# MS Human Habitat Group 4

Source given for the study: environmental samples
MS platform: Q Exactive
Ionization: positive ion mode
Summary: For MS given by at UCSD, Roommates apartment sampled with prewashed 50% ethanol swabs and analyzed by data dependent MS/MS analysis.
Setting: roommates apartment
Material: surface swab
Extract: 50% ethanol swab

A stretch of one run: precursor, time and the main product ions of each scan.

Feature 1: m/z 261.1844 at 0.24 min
        MZ  Intensity
=====================
   261.184       1.00
   149.025       0.33
   205.125       0.10
    87.045       0.03
   149.061       0.03
   163.113       0.03
   145.102       0.03
   116.054       0.03
   105.071       0.03
   206.128       0.03

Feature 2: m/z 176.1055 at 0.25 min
        MZ  Intensity
=====================
   135.079       1.00
   176.105       0.91
   134.073       0.48
    82.053       0.41
    88.022       0.20
    94.053       0.19
    95.061       0.17
   108.069       0.16
   161.084       0.13
    87.045       0.12

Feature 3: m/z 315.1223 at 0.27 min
        MZ  Intensity
=====================
   149.060       1.00
   105.035       0.16
   150.063       0.11

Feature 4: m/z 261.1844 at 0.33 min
        MZ  Intensity
=====================
   261.185       1.00
   149.023       0.35
   205.125       0.10
    87.045       0.03
   227.108       0.02
   163.113       0.02

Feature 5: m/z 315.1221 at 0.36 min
        MZ  Intensity
=====================
   149.060       1.00
   105.035       0.20
   150.063       0.11

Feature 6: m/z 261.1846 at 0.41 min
        MZ  Intensity
=====================
   261.185       1.00
   149.023       0.29
   205.125       0.14
   150.029       0.04
    87.045       0.03
   163.114       0.03
   116.054       0.03
   151.987       0.02
   205.201       0.02

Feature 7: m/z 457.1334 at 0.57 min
        MZ  Intensity
=====================
   457.131       1.00
   140.068       0.14
   120.082       0.02
   317.088       0.01
   237.032       0.01
    85.030       0.01
   387.844       0.01
   255.865       0.01
   406.247       0.01
   129.886       0.01

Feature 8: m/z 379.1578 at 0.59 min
        MZ  Intensity
=====================
   379.157       1.00
   217.104       0.56
   137.061       0.08
   218.111       0.05
    81.035       0.05
   208.062       0.03
   248.117       0.03
   123.045       0.03
   120.082       0.03
   154.088       0.02

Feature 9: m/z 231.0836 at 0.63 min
        MZ  Intensity
=====================
   231.084       1.00
   187.086       0.02
   173.079       0.02
    86.061       0.01
    99.045       0.01
    95.050       0.01
   111.046       0.01
    84.082       0.01
    97.066       0.01
   109.066       0.01

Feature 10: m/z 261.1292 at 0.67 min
        MZ  Intensity
=====================
   261.131       1.00
   215.984       0.51
   257.974       0.21
   244.964       0.16
    86.097       0.13
   197.129       0.12
   202.956       0.11
   135.068       0.10
   200.122       0.10
   243.137       0.09

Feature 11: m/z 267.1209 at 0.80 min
        MZ  Intensity
=====================
   209.081       1.00
   149.036       0.73
   245.014       0.49
    99.045       0.46
   160.078       0.44
   136.063       0.41
   244.890       0.39
    87.045       0.38
   123.082       0.37
    95.050       0.19

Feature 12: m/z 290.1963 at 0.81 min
        MZ  Intensity
=====================
   139.039       1.00
   123.046       0.44
   176.118       0.24
   165.055       0.18
   147.046       0.18
   171.104       0.12
   127.077       0.09
   290.200       0.09
   207.067       0.07
    86.098       0.05

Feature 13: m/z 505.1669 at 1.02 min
        MZ  Intensity
=====================
   505.168       1.00
   344.004       0.21
   140.070       0.10
   175.038       0.06

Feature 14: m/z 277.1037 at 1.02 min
        MZ  Intensity
=====================
   259.115       1.00
   158.118       0.52
   149.023       0.48
   204.126       0.36
   140.108       0.32
   186.115       0.31
   168.104       0.11
   233.072       0.11
   213.925       0.10
   260.122       0.10

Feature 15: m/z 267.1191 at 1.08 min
        MZ  Intensity
=====================
   120.082       1.00
   166.088       0.99
   244.890       0.97
    99.045       0.82
    81.071       0.55
    91.055       0.35
    95.086       0.35
   216.893       0.33
   123.082       0.33
    89.061       0.32

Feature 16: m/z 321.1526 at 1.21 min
        MZ  Intensity
=====================
   303.141       1.00
   321.152       0.63
   304.145       0.17
   280.175       0.13
    87.045       0.07
    86.061       0.06
   303.108       0.05

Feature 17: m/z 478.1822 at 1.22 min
        MZ  Intensity
=====================
   159.076       1.00
   176.103       0.94
   303.086       0.30
   151.041       0.13
   304.095       0.10
   123.046       0.09
   113.072       0.09
   177.108       0.08
   160.081       0.05
   140.069       0.04

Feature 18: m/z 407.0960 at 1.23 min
        MZ  Intensity
=====================
   407.096       1.00
   283.175       0.46
   328.232       0.18
   287.148       0.17
   303.092       0.17
    89.060       0.13
   133.088       0.12
   140.070       0.08
   151.041       0.08
   327.144       0.08

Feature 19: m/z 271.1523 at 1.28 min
        MZ  Intensity
=====================
   271.151       1.00
   215.089       0.29
    87.045       0.08
   227.179       0.07
   240.236       0.06
   192.912       0.02
   109.066       0.02
    95.087       0.02
   114.092       0.02
   109.103       0.02

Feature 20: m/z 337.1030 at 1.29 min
        MZ  Intensity
=====================
   310.175       1.00
   206.059       0.79
   315.156       0.72

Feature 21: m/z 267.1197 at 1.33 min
        MZ  Intensity
=====================
   209.082       1.00
   244.890       0.50
    81.071       0.38
   199.030       0.37
    95.087       0.37
   216.893       0.35
    95.050       0.34
    99.045       0.31
    89.061       0.22
   136.062       0.22

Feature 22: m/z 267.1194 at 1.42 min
        MZ  Intensity
=====================
   245.010       1.00
   209.079       0.16
   246.018       0.10
   244.889       0.10
    95.087       0.09
   263.026       0.09
   207.102       0.09
    89.061       0.09
   109.066       0.08
    99.045       0.08

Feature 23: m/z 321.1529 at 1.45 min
        MZ  Intensity
=====================
   303.141       1.00
   321.153       0.61
   304.144       0.16
   185.045       0.15
   280.174       0.09
   161.021       0.08
   303.109       0.06
    86.062       0.05
    87.045       0.05
   203.056       0.05

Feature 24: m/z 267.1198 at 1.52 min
        MZ  Intensity
=====================
   101.061       1.00
   209.082       0.52
   249.152       0.37
    99.045       0.34
   109.066       0.32
   123.046       0.30
   116.072       0.29
   125.061       0.27
    95.050       0.24
   107.087       0.17

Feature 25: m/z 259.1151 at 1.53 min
        MZ  Intensity
=====================
   259.115       1.00
   167.070       0.05
    99.046       0.05
    95.050       0.03
   109.066       0.03
   123.082       0.03
   111.082       0.03
    86.098       0.03
   136.077       0.03
    97.066       0.02

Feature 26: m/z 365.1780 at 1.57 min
        MZ  Intensity
=====================
   365.178       1.00
   321.122       0.44
   277.095       0.11
   233.070       0.08
   207.053       0.05
   251.084       0.04
   120.082       0.04
   261.134       0.03
   321.087       0.02

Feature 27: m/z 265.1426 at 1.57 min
        MZ  Intensity
=====================
   175.075       1.00
   135.080       0.92
   203.106       0.76
   247.133       0.75
   119.086       0.62
   187.112       0.60
   161.096       0.59
   165.091       0.56
   175.114       0.55
   201.127       0.52

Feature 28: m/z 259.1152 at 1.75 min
        MZ  Intensity
=====================
   259.115       1.00
   156.138       0.33
   157.144       0.04
   167.070       0.04
   196.133       0.03
   185.081       0.02
   170.057       0.02
   139.075       0.02
    95.050       0.02
   198.149       0.02

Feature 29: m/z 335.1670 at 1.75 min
        MZ  Intensity
=====================
   303.141       1.00
   335.167       0.54
   304.144       0.17

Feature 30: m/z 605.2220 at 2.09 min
        MZ  Intensity
=====================
   181.049       1.00
   605.219       0.91
   265.143       0.64
   182.053       0.28
   481.262       0.18
   443.166       0.12
   167.072       0.10
   247.137       0.10
   193.086       0.09
   177.055       0.09

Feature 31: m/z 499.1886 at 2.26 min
        MZ  Intensity
=====================
   137.060       1.00
   271.101       0.45
   140.068       0.16
   138.063       0.12
   272.099       0.11
    89.061       0.08
   337.147       0.07
   181.052       0.06
   211.078       0.06
   183.083       0.06

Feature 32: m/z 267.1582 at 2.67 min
        MZ  Intensity
=====================
   209.117       1.00
   267.157       0.79
   249.148       0.35
   191.106       0.25
   167.106       0.25
   149.096       0.25
    99.044       0.22
   121.101       0.19
   123.081       0.18
   107.086       0.18

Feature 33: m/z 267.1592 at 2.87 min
        MZ  Intensity
=====================
   209.117       1.00
   267.161       0.97
   249.148       0.71
    99.044       0.61
   125.060       0.61
   231.138       0.41
   191.107       0.39
   123.080       0.36
   245.069       0.33
   181.122       0.32

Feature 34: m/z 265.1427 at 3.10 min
        MZ  Intensity
=====================
   265.141       1.00
    99.044       0.37
   249.148       0.26
   109.065       0.25
   123.081       0.25
    95.050       0.24
    95.086       0.24
   247.132       0.23
   249.112       0.23
   149.096       0.22

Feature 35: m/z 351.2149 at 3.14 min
        MZ  Intensity
=====================
   351.220       1.00
   293.177       0.05
    99.044       0.04
   109.065       0.04
   333.210       0.04
   251.125       0.04
   107.086       0.03
   123.081       0.03
   153.091       0.03
   125.098       0.03

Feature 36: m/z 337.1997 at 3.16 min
        MZ  Intensity
=====================
   337.198       1.00
   215.127       0.06
    99.045       0.06
   125.096       0.05
   123.080       0.05
   111.081       0.04
    95.050       0.04
   109.066       0.04
   135.080       0.04
   107.086       0.04

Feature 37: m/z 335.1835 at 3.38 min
        MZ  Intensity
=====================
   335.182       1.00
   125.096       0.07
    95.087       0.06
   123.081       0.05
   109.065       0.05
   133.101       0.05
    99.044       0.05
    85.065       0.04
   107.087       0.04
    91.056       0.04

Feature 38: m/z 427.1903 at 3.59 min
        MZ  Intensity
=====================
   151.039       1.00
   125.096       0.98
    99.044       0.96
   123.044       0.94
   107.086       0.89
   109.066       0.85
   247.132       0.70
    83.050       0.68
   275.127       0.63
    95.050       0.61

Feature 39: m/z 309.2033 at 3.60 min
        MZ  Intensity
=====================
   137.060       1.00
    99.044       0.95
   162.067       0.86
   107.049       0.74
   133.065       0.71
   235.075       0.64
   291.200       0.64
   123.080       0.62
   161.059       0.62
   107.086       0.60

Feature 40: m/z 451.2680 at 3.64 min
        MZ  Intensity
=====================
   451.267       1.00
   335.182       0.48
   393.224       0.19
   336.185       0.12
   251.125       0.07
   433.256       0.07
   377.192       0.07
   196.133       0.06
   309.166       0.05
   394.228       0.05

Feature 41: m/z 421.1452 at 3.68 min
        MZ  Intensity
=====================
   421.145       1.00
   123.042       0.05
   229.147       0.05
   109.065       0.04
    99.044       0.03
    95.049       0.03
   125.098       0.03
    95.086       0.03
    93.070       0.03
   107.086       0.03

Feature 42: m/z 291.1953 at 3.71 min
        MZ  Intensity
=====================
   107.086       1.00
    95.087       0.91
   123.081       0.85
   149.098       0.84
   125.096       0.82
   135.080       0.79
    99.044       0.78
   133.101       0.76
   119.086       0.75
   273.189       0.73

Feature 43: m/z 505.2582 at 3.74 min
        MZ  Intensity
=====================
   505.260       1.00
   137.060       0.04
   125.096       0.04
   107.087       0.03
   109.065       0.03
    99.045       0.03
   343.208       0.03
   111.082       0.03
   123.081       0.03
   309.154       0.03

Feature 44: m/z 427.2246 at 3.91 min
        MZ  Intensity
=====================
   125.096       1.00
    99.044       0.90
   107.086       0.80
    93.070       0.71
   109.065       0.66
    81.070       0.64
    95.086       0.56
   123.044       0.55
   275.132       0.51
   121.101       0.50

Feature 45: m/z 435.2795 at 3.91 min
        MZ  Intensity
=====================
   435.277       1.00
   377.230       0.07
   167.070       0.05
   209.080       0.05
   181.050       0.04
   177.054       0.04
   293.140       0.04
   149.060       0.04
   125.096       0.04
    99.045       0.04

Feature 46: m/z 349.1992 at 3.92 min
        MZ  Intensity
=====================
   349.199       1.00
    99.044       0.17
   173.119       0.13
   109.065       0.13
    95.086       0.12
    93.070       0.12
   109.102       0.12
   107.086       0.12
   125.096       0.11
    81.070       0.10

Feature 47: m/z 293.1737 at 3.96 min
        MZ  Intensity
=====================
   293.177       1.00
    99.044       0.39
    95.086       0.38
    99.081       0.36
   107.086       0.36
   105.070       0.34
   275.204       0.34
    93.070       0.34
   123.081       0.33
   133.101       0.31

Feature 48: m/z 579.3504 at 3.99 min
        MZ  Intensity
=====================
   579.351       1.00
   463.266       0.10
   125.096       0.06
   107.086       0.06
    89.061       0.05
   123.081       0.05
   109.065       0.05
   521.314       0.05
    95.086       0.05
   363.215       0.05

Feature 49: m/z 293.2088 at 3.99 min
        MZ  Intensity
=====================
   107.086       1.00
    99.044       0.91
   123.081       0.84
   123.043       0.84
    93.070       0.83
    95.086       0.76
   147.117       0.73
   275.205       0.71
   109.101       0.69
   133.101       0.68

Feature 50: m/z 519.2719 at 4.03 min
        MZ  Intensity
=====================
   125.096       1.00
   107.086       0.83
    95.050       0.71
   461.293       0.65
    99.045       0.62
   357.225       0.62
   123.082       0.61
   227.127       0.60
   447.295       0.57
   137.061       0.56

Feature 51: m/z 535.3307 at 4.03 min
        MZ  Intensity
=====================
   535.328       1.00
   309.166       0.06
   335.181       0.06
   125.096       0.06
   107.086       0.05
   419.245       0.05
   251.125       0.05
   517.319       0.05
   137.059       0.04
   379.209       0.04

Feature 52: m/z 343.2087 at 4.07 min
        MZ  Intensity
=====================
   343.209       1.00
    95.087       0.19
   163.075       0.17
   107.087       0.16
    93.070       0.15
   282.242       0.15
   313.107       0.15
    81.070       0.15
   137.060       0.14
   291.195       0.14

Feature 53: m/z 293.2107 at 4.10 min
        MZ  Intensity
=====================
   151.112       1.00
    95.050       0.80
   107.086       0.63
    95.086       0.61
   209.117       0.57
    81.070       0.54
    93.070       0.51
   275.204       0.49
   149.096       0.49
    99.081       0.48

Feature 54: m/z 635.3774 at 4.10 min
        MZ  Intensity
=====================
   635.379       1.00
   140.068       0.14
   125.096       0.14
   227.127       0.12
   107.086       0.12
   419.239       0.11
    95.086       0.11
    89.060       0.10
   189.112       0.10
   251.126       0.10

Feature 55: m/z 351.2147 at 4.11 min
        MZ  Intensity
=====================
   351.214       1.00
    95.087       0.04
   333.211       0.04
   107.086       0.04
   123.081       0.03
   109.103       0.03
    91.055       0.03
    93.070       0.03
    99.044       0.03
   163.112       0.03

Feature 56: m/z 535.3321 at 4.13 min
        MZ  Intensity
=====================
   535.329       1.00
   125.096       0.08
   477.284       0.07
   335.182       0.07
   419.243       0.06
   309.166       0.06
   107.086       0.06
   184.073       0.05
   251.126       0.05
   137.060       0.05

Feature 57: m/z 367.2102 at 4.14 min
        MZ  Intensity
=====================
   367.208       1.00
    99.044       0.39
    95.086       0.33
   125.096       0.28
   107.086       0.28
   157.124       0.27
   109.065       0.24
    81.070       0.23
    93.071       0.23
   123.081       0.22

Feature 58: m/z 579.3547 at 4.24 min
        MZ  Intensity
=====================
   579.352       1.00
   125.096       0.14
   463.267       0.13
   437.251       0.12
   363.213       0.11
   107.086       0.10
   521.310       0.09
   123.042       0.08
    95.086       0.08
    97.065       0.07

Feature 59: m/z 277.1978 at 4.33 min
        MZ  Intensity
=====================
   171.138       1.00
   131.049       0.14
   172.141       0.13
   132.057       0.10
   237.091       0.05
   117.070       0.05
   233.132       0.05
   107.049       0.05
    95.086       0.04
    91.055       0.04

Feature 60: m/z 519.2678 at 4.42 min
        MZ  Intensity
=====================
   125.096       1.00
   184.073       0.97
   107.086       0.78
   104.107       0.70
    99.045       0.66
   461.289       0.63
    95.086       0.62
   357.225       0.60
   123.081       0.57
    81.070       0.57

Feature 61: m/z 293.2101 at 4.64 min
        MZ  Intensity
=====================
   275.200       1.00
   151.112       0.87
    95.086       0.75
   107.086       0.72
    81.070       0.67
    93.070       0.67
    95.050       0.58
   163.112       0.56
   149.096       0.54
    99.081       0.51

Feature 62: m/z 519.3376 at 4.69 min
        MZ  Intensity
=====================
   519.335       1.00
    95.086       0.08
   125.096       0.08
   107.086       0.08
    81.070       0.06
    99.045       0.05
   109.065       0.05
   121.101       0.05
   109.101       0.05
   123.081       0.05

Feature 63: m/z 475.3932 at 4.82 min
        MZ  Intensity
=====================
   240.232       1.00
   241.235       0.19
   475.391       0.16
   236.167       0.16
   149.059       0.05

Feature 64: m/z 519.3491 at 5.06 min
        MZ  Intensity
=====================
   184.073       1.00
   519.350       0.95
    86.097       0.09
   125.000       0.05
   104.107       0.05

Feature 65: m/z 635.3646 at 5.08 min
        MZ  Intensity
=====================
   321.251       1.00
   322.254       0.21
   337.104       0.10

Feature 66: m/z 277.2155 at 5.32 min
        MZ  Intensity
=====================
    81.070       1.00
    95.086       0.87
    93.070       0.75
   107.086       0.59
   109.101       0.50
   151.112       0.46
   135.117       0.46
   121.101       0.42
    79.055       0.42
   179.143       0.33

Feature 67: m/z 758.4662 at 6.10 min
        MZ  Intensity
=====================
   633.454       1.00
   634.457       0.41
   678.483       0.10
   677.480       0.10
   635.460       0.06
    89.060       0.05

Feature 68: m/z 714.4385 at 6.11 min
        MZ  Intensity
=====================
   589.428       1.00
   590.431       0.39
   633.453       0.19
   634.457       0.17
    89.060       0.07
   591.434       0.05
   635.459       0.05
   133.086       0.05

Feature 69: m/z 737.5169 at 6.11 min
        MZ  Intensity
=====================
   612.504       1.00
    89.062       0.46
   613.507       0.45
   133.088       0.34
   177.112       0.14
   657.533       0.13
   567.446       0.13
   117.093       0.10
   656.529       0.09
   614.511       0.07

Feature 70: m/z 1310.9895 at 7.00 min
        MZ  Intensity
=====================
   173.156       1.00
   115.113       0.55
   117.093       0.42
   231.198       0.11
   175.134       0.09
   447.353       0.09
   115.077       0.05
   101.097       0.05
   823.748       0.05
   365.444       0.05

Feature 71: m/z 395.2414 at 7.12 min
        MZ  Intensity
=====================
   395.241       1.00
   349.233       0.43
   350.243       0.11
   303.233       0.06
    85.077       0.06
   349.197       0.06
    89.061       0.06
   331.183       0.05
   112.088       0.04
   116.973       0.04

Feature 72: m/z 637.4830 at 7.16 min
        MZ  Intensity
=====================
   619.471       1.00
   620.476       0.53
   233.190       0.52
   295.169       0.41
   563.408       0.26
   349.217       0.19
    89.061       0.15
   219.105       0.14
   177.130       0.14
   191.109       0.13

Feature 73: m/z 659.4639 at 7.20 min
        MZ  Intensity
=====================
   659.464       1.00
   117.091       0.11
    89.061       0.08
   419.263       0.07
    87.045       0.06
   115.077       0.06
   175.134       0.05
   133.087       0.03
   491.284       0.03
   101.061       0.02

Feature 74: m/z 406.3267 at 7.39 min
        MZ  Intensity
=====================
   406.330       1.00
   360.323       0.67
   361.326       0.25
    89.061       0.06
   133.087       0.06
    81.020       0.05
   365.212       0.05
   221.177       0.05
   365.138       0.04
    85.077       0.04

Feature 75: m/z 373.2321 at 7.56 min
        MZ  Intensity
=====================
   327.226       1.00
    90.977       0.65
   328.231       0.27
   373.237       0.26

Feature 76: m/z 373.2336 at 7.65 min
        MZ  Intensity
=====================
   327.227       1.00
    90.977       0.76
   373.234       0.22
   328.229       0.19
   327.193       0.07
   255.234       0.05

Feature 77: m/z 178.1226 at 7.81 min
        MZ  Intensity
=====================
   178.125       1.00
   119.049       0.45
   155.974       0.45
   155.933       0.43
   116.972       0.35
   113.964       0.19
   137.923       0.17
   139.988       0.15
   131.974       0.11
    91.056       0.11

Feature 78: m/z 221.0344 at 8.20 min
        MZ  Intensity
=====================
   198.018       1.00
   200.016       0.30
    90.977       0.21
   178.122       0.17
   119.049       0.15
   154.029       0.10
   221.037       0.09
   199.024       0.07
    91.055       0.04
   199.999       0.04

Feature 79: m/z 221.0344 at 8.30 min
        MZ  Intensity
=====================
   198.018       1.00
   200.016       0.36
    90.977       0.21
   119.049       0.15
   178.122       0.11
   221.035       0.09
   154.029       0.08
   199.025       0.07
    91.055       0.04

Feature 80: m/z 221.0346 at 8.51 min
        MZ  Intensity
=====================
   198.018       1.00
   200.017       0.34
    90.977       0.26
   178.123       0.24
   119.049       0.19
   221.037       0.10
   154.030       0.08
   163.040       0.07
   199.024       0.06
   174.986       0.05

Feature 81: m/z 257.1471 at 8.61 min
        MZ  Intensity
=====================
   140.068       1.00
   234.955       0.11
   257.151       0.10
   197.894       0.08
   253.884       0.07
   217.960       0.05

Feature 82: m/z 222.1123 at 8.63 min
        MZ  Intensity
=====================
   200.020       1.00
   155.975       0.87
   200.975       0.82
   222.116       0.63
   177.956       0.55
   159.971       0.38
   156.983       0.35
   113.964       0.32
   178.122       0.31
   119.049       0.29

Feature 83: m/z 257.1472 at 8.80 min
        MZ  Intensity
=====================
   140.068       1.00
   234.955       0.11
   217.962       0.09
   257.149       0.08
   253.882       0.05
   141.073       0.04

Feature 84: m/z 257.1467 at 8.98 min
        MZ  Intensity
=====================
   140.068       1.00
   234.955       0.11
   257.149       0.07
   217.963       0.07
   141.073       0.07

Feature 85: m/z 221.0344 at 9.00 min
        MZ  Intensity
=====================
   198.018       1.00
    90.977       0.33
   200.020       0.31
   119.049       0.22
   178.122       0.18
   163.041       0.11
   221.038       0.10
   154.030       0.08
   199.023       0.06
   135.044       0.05
